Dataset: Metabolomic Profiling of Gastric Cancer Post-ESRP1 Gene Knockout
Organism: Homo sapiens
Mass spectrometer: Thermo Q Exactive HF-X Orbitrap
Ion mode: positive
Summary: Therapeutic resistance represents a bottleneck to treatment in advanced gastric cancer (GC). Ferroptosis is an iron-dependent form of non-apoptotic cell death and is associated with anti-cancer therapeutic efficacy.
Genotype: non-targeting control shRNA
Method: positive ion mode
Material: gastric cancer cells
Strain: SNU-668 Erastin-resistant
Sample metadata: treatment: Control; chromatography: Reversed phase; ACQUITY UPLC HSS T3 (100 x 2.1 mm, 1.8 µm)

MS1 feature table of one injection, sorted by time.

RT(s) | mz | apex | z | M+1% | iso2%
27 | 189.173 | 1.3e6 | - | - | -
27 | 199.990 | 1.2e6 | - | - | -
27 | 273.923 | 1.2e6 | - | - | -
27 | 138.906 | 1.1e6 | - | - | -
27 | 215.964 | 1.1e6 | - | - | -
27 | 200.911 | 1.0e6 | - | - | -
27 | 140.903 | 9.9e5 | - | - | -
27 | 354.779 | 9.8e5 | - | - | -
27 | 330.766 | 9.1e5 | - | - | -
27 | 356.776 | 8.9e5 | - | - | -
27 | 361.925 | 8.8e5 | - | - | -
27 | 443.909 | 8.1e5 | - | - | -
27 | 156.877 | 7.8e5 | - | - | -
27 | 179.982 | 7.6e5 | - | - | -
27 | 214.836 | 7.6e5 | - | - | -
28 | 175.119 | 8.0e6 | 1 | 11 | -
28 | 171.016 | 7.5e6 | - | - | -
28 | 264.013 | 7.2e6 | - | - | -
28 | 203.052 | 6.7e6 | 1 | 11 | -
28 | 146.982 | 5.2e6 | - | - | -
28 | 178.008 | 3.1e6 | - | - | -
28 | 207.014 | 3.1e6 | - | - | -
28 | 191.040 | 3.1e6 | - | - | -
28 | 193.982 | 2.6e6 | - | - | -
28 | 266.010 | 2.5e6 | - | - | -
28 | 281.984 | 2.1e6 | - | - | -
28 | 359.928 | 1.6e6 | - | - | -
28 | 389.120 | 1.2e6 | - | - | -
28 | 343.954 | 1.2e6 | - | - | -
28 | 290.812 | 1.1e6 | - | - | -
28 | 421.927 | 1.1e6 | - | - | -
28 | 272.794 | 1.1e6 | - | - | -
28 | 379.943 | 1.1e6 | - | - | -
28 | 94.592 | 1.0e6 | - | - | -
28 | 313.941 | 9.6e5 | - | - | -
28 | 405.954 | 9.2e5 | - | - | -
28 | 222.988 | 7.8e5 | - | - | -
28 | 243.183 | 9.4e6 | - | - | -
28 | 169.058 | 9.0e6 | - | - | -
28 | 326.013 | 8.6e6 | - | - | -
